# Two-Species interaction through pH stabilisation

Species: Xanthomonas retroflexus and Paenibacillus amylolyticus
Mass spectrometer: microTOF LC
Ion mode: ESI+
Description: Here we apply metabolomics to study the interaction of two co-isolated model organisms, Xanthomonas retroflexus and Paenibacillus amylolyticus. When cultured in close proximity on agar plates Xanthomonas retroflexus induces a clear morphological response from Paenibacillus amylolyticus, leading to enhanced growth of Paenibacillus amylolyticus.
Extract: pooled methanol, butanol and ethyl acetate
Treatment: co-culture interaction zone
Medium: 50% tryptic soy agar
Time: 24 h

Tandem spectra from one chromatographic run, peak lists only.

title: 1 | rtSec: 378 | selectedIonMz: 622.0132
# mz|INTENSITY
245.941|110
269.945|71
274.939|74
287.950|124
289.945|102
290.929|94
331.953|179
351.961|88
373.961|101
393.971|285
413.973|145
415.973|83
455.986|141
457.987|73
475.992|143
477.987|498
540.007|999
558.012|215
$$$$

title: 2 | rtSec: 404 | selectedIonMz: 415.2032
# mz|INTENSITY
105.077|109
133.071|999
134.074|133
151.077|41
$$$$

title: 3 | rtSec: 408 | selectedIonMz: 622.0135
# mz|INTENSITY
247.938|120
287.952|94
289.944|135
331.957|181
351.961|121
373.965|118
393.975|240
413.977|138
415.972|150
416.974|76
455.986|215
457.983|98
475.991|314
477.987|266
540.007|999
541.004|133
558.014|341
$$$$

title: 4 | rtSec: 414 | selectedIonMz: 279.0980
# mz|INTENSITY
105.042|93
150.095|53
152.068|299
153.072|59
165.077|283
166.080|116
167.090|999
168.095|115
176.066|91
177.075|395
178.081|781
179.088|224
194.077|149
195.084|690
196.092|60
205.075|194
223.079|185
224.131|454
$$$$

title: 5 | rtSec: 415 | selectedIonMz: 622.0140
# mz|INTENSITY
287.952|102
289.952|91
291.937|131
329.960|103
331.956|171
349.965|102
393.967|256
413.977|329
415.970|209
455.989|188
475.992|238
477.987|384
540.005|999
541.001|122
558.017|280
$$$$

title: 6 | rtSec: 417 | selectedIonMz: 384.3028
# mz|INTENSITY
124.119|109
152.110|77
167.090|120
170.122|167
195.084|196
198.115|61
223.081|338
224.089|51
251.078|78
326.309|51
338.308|999
339.309|306
$$$$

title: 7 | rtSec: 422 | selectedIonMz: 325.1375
# mz|INTENSITY
105.039|65
152.067|144
165.075|207
166.081|118
167.090|995
168.093|185
176.066|92
177.074|354
178.082|671
179.089|442
194.077|210
195.085|999
196.089|160
205.071|736
206.075|127
223.079|675
224.083|180
233.064|281
$$$$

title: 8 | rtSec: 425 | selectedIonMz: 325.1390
# mz|INTENSITY
152.067|131
165.075|154
166.082|119
167.090|905
168.093|156
176.066|81
177.074|399
178.082|635
179.090|285
194.077|143
195.085|999
196.089|217
205.071|679
206.074|142
223.079|816
224.083|135
233.065|330
251.103|63
$$$$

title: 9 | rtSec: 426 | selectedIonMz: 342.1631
# mz|INTENSITY
152.066|41
167.091|412
168.092|65
176.063|30
177.074|95
178.082|148
179.090|247
194.078|83
195.084|556
196.088|82
205.072|288
206.074|41
223.079|999
224.084|151
233.063|434
234.066|74
251.102|208
252.105|39
$$$$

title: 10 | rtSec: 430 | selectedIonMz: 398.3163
# mz|INTENSITY
98.066|67
110.065|50
128.078|37
138.134|163
139.137|33
144.072|40
156.071|45
166.128|47
184.138|334
185.143|37
212.130|54
230.143|60
284.257|21
352.324|999
353.325|266
354.330|36
$$$$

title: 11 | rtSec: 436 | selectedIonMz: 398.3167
# mz|INTENSITY
98.065|54
110.067|21
128.077|28
138.134|128
139.137|23
144.070|23
156.071|56
166.129|44
184.138|256
185.140|37
212.132|34
230.141|36
284.259|28
352.322|999
353.325|232
354.326|35
$$$$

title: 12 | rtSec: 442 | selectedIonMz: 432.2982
# mz|INTENSITY
172.117|147
173.119|29
182.101|26
200.112|103
201.112|32
218.122|459
219.124|58
246.114|92
264.124|36
284.264|22
386.308|999
387.308|243
388.314|41
$$$$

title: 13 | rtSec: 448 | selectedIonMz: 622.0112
# mz|INTENSITY
269.943|120
329.962|147
331.954|191
351.966|136
393.972|253
413.980|239
415.978|190
475.987|188
477.986|440
478.983|111
540.005|999
558.014|314
$$$$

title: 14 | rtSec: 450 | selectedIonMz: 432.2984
# mz|INTENSITY
117.077|36
172.115|107
200.110|131
218.121|323
219.124|106
246.118|92
264.122|63
386.305|999
387.308|248
388.310|45
$$$$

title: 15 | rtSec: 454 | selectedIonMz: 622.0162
# mz|INTENSITY
269.940|149
287.948|124
289.949|159
290.925|126
309.950|105
329.965|112
331.955|192
333.946|107
351.963|165
393.974|230
413.978|147
415.968|119
455.982|240
475.997|254
477.988|389
540.008|999
541.008|113
558.019|376
$$$$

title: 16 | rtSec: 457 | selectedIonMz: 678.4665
# mz|INTENSITY
121.071|125
133.092|138
147.084|120
163.111|71
165.095|107
177.117|125
209.123|75
247.208|999
248.212|178
273.228|83
291.234|841
292.240|180
317.250|67
335.264|55
535.474|73
537.487|247
538.495|109
$$$$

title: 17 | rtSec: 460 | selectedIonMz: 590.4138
# mz|INTENSITY
121.072|168
133.092|203
147.086|101
163.122|52
165.096|129
177.116|123
191.114|44
209.124|105
247.209|999
248.212|160
273.225|55
291.234|881
292.239|187
$$$$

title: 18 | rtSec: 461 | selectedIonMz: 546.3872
# mz|INTENSITY
121.070|163
133.094|137
135.085|54
147.086|77
165.098|148
209.123|119
247.209|999
248.214|181
280.300|59
291.235|601
292.237|178
$$$$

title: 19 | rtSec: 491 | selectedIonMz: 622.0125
# mz|INTENSITY
269.938|148
287.949|94
289.948|116
311.947|114
329.960|98
331.954|164
393.973|238
413.976|124
415.979|122
455.989|156
475.991|227
477.989|430
540.007|999
558.015|283
619.433|98
$$$$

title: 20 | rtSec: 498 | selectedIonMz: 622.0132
# mz|INTENSITY
289.949|189
331.958|147
393.971|331
413.977|255
415.975|222
455.989|234
475.996|303
477.987|463
540.003|999
558.021|219
$$$$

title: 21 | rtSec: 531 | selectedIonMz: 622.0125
# mz|INTENSITY
331.955|154
351.965|114
393.973|286
413.979|285
415.972|129
455.986|208
457.979|127
475.990|173
477.986|323
540.003|999
541.001|131
558.015|346
$$$$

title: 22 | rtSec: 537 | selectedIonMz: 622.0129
# mz|INTENSITY
289.943|193
329.958|157
331.958|350
393.968|181
413.975|193
415.973|170
455.983|288
475.992|358
477.991|538
478.987|114
540.010|999
541.010|183
558.024|247
603.110|166
619.121|167
620.115|165
$$$$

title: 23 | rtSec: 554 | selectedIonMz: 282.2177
# mz|INTENSITY
106.071|60
134.103|999
135.106|92
169.094|21
210.131|155
211.140|157
212.142|25
224.147|25
$$$$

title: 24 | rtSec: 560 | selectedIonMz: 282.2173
# mz|INTENSITY
134.102|999
135.106|64
210.130|277
211.139|296
212.137|49
$$$$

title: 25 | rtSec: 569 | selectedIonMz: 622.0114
# mz|INTENSITY
269.935|113
274.928|128
287.952|96
311.948|97
331.956|179
351.964|164
353.958|115
393.972|249
411.978|86
413.970|226
415.973|188
455.984|189
475.992|178
477.986|441
478.989|87
540.006|999
541.002|116
558.017|303
$$$$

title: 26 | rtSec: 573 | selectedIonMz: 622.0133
# mz|INTENSITY
269.937|151
289.946|141
291.940|112
331.953|291
393.971|338
413.975|127
415.969|148
455.986|345
475.996|255
477.985|324
540.006|999
558.019|265
$$$$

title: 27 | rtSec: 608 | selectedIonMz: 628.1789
# mz|INTENSITY
149.049|76
207.036|123
223.067|475
225.047|418
226.046|73
267.001|257
281.053|241
282.053|88
285.011|452
286.011|99
299.062|507
300.065|112
341.017|128
355.070|999
356.070|274
357.067|157
359.028|218
371.101|75
$$$$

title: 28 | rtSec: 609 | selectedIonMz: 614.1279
# mz|INTENSITY
207.035|152
223.067|498
224.066|122
225.047|584
267.002|266
268.004|120
268.992|136
281.055|156
285.012|610
286.010|179
287.010|129
299.063|407
341.017|208
355.069|999
356.070|292
357.068|265
359.030|420
360.030|148
$$$$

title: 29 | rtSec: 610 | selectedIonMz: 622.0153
# mz|INTENSITY
274.935|151
290.932|166
299.059|143
311.957|134
331.958|157
351.963|185
355.070|246
393.968|255
413.974|243
415.970|288
455.984|320
475.992|212
477.986|443
540.005|999
541.012|180
558.018|319
619.097|283
620.099|200
$$$$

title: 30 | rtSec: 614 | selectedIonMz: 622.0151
# mz|INTENSITY
245.945|60
267.944|83
269.941|61
287.950|91
289.940|67
329.967|65
331.954|158
351.967|98
353.953|61
393.974|175
413.973|156
415.974|73
455.987|217
475.992|308
477.987|243
540.006|999
541.012|62
558.019|271
$$$$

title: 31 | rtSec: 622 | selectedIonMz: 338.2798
# mz|INTENSITY
134.102|999
256.265|172
266.194|384
267.201|504
$$$$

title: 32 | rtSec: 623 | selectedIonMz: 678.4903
# mz|INTENSITY
207.216|50
239.237|64
268.264|135
282.283|60
299.260|99
313.273|44
535.471|195
536.477|62
537.487|999
538.491|458
539.497|104
$$$$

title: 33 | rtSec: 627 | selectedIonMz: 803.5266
# mz|INTENSITY
301.144|138
413.270|999
414.270|212
415.273|29
$$$$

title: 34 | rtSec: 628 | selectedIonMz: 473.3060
# mz|INTENSITY
249.071|254
250.076|22
305.133|503
306.133|143
361.194|999
362.196|271
417.254|84
$$$$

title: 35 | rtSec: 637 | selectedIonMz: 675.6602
# mz|INTENSITY
135.122|32
149.137|48
163.154|31
198.193|35
205.198|33
212.204|37
226.221|51
240.236|36
254.253|51
268.262|39
282.284|38
303.307|277
304.311|59
321.318|419
322.322|83
338.344|999
339.348|285
537.489|106
$$$$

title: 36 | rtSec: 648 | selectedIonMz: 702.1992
# mz|INTENSITY
223.067|279
225.048|160
267.002|108
281.054|153
285.012|274
286.012|56
299.063|402
300.064|104
301.058|63
341.019|184
355.071|999
356.072|231
357.070|187
359.029|316
360.030|122
371.104|88
429.088|116
563.502|85
$$$$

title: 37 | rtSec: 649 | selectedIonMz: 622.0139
# mz|INTENSITY
245.937|87
247.934|77
267.941|72
274.932|78
289.946|61
311.954|82
331.956|126
333.950|71
351.968|87
393.972|201
413.976|195
415.968|151
455.985|173
475.994|256
477.987|390
540.007|999
541.009|129
558.016|232
$$$$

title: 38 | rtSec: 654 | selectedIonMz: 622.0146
# mz|INTENSITY
287.948|148
289.943|125
309.958|100
329.960|105
331.954|203
351.959|184
353.958|145
393.968|333
413.976|161
415.971|200
455.993|155
457.973|92
475.996|401
477.989|534
540.003|999
541.009|131
558.013|367
$$$$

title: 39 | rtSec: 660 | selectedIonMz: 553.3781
# mz|INTENSITY
223.067|361
225.046|488
281.055|380
285.009|564
299.061|874
355.070|754
551.369|999
$$$$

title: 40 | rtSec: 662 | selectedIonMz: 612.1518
# mz|INTENSITY
207.035|183
223.067|681
224.066|104
225.047|609
226.047|90
227.037|63
266.999|83
281.053|502
282.051|152
283.044|85
285.012|171
297.086|53
299.062|999
300.065|289
301.061|143
355.068|877
356.072|217
357.066|180
$$$$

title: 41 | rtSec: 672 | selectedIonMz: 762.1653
# mz|INTENSITY
149.051|273
223.069|622
225.050|328
239.098|279
281.055|317
299.065|720
300.066|295
355.073|954
359.033|288
400.988|999
401.989|344
402.984|261
415.039|470
418.996|979
475.006|541
476.008|327
489.056|536
490.058|300
$$$$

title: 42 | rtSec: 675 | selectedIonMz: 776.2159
# mz|INTENSITY
223.068|240
225.045|112
267.002|119
281.053|195
285.012|253
286.013|81
299.064|404
300.066|111
341.014|194
342.018|68
355.069|999
356.071|283
357.070|190
359.029|283
360.029|112
371.102|144
415.037|67
429.085|151
$$$$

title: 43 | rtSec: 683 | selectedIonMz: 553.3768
# mz|INTENSITY
263.205|64
312.178|24
313.183|999
314.186|148
315.183|57
551.372|27
$$$$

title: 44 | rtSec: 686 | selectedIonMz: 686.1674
# mz|INTENSITY
207.035|114
223.068|466
224.067|78
225.047|389
226.046|71
267.003|144
281.054|285
282.053|102
285.014|269
299.063|601
300.064|187
301.062|80
341.018|69
355.071|999
356.071|274
357.071|164
359.031|92
429.086|92
$$$$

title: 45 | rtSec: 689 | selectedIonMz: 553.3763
# mz|INTENSITY
263.200|93
312.177|29
313.183|999
314.186|167
315.181|61
551.372|40
$$$$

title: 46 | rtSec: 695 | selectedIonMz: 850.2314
# mz|INTENSITY
223.067|199
225.048|86
267.001|108
281.054|121
285.012|168
297.083|54
299.063|292
300.065|101
341.018|153
355.071|999
356.071|306
357.068|170
359.030|288
360.029|76
371.103|222
373.088|61
429.090|155
430.089|75
$$$$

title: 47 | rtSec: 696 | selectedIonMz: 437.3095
# mz|INTENSITY
163.126|55
197.115|999
198.118|156
251.123|109
269.134|230
$$$$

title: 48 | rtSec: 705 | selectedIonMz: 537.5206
# mz|INTENSITY
281.299|186
282.283|999
283.286|172
299.307|126
300.309|47
$$$$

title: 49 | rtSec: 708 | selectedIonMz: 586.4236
# mz|INTENSITY
250.064|21
282.162|22
306.128|83
362.188|201
363.191|45
418.251|432
419.253|83
474.313|999
475.315|303
476.321|45
530.374|297
531.376|118
$$$$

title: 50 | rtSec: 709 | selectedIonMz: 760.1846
# mz|INTENSITY
207.036|83
223.067|440
224.067|76
225.047|273
267.002|127
281.054|238
282.054|70
285.012|257
299.063|463
300.066|137
301.061|60
341.018|101
355.071|999
356.071|277
357.069|150
359.029|185
371.102|113
429.089|119
$$$$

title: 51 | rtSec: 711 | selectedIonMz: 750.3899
# mz|INTENSITY
693.356|87
695.348|45
709.383|999
710.385|450
711.384|511
712.383|152
$$$$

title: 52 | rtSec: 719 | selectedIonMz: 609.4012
# mz|INTENSITY
369.212|692
441.227|999
$$$$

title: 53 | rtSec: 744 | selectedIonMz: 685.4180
# mz|INTENSITY
495.257|569
496.268|966
552.329|999
$$$$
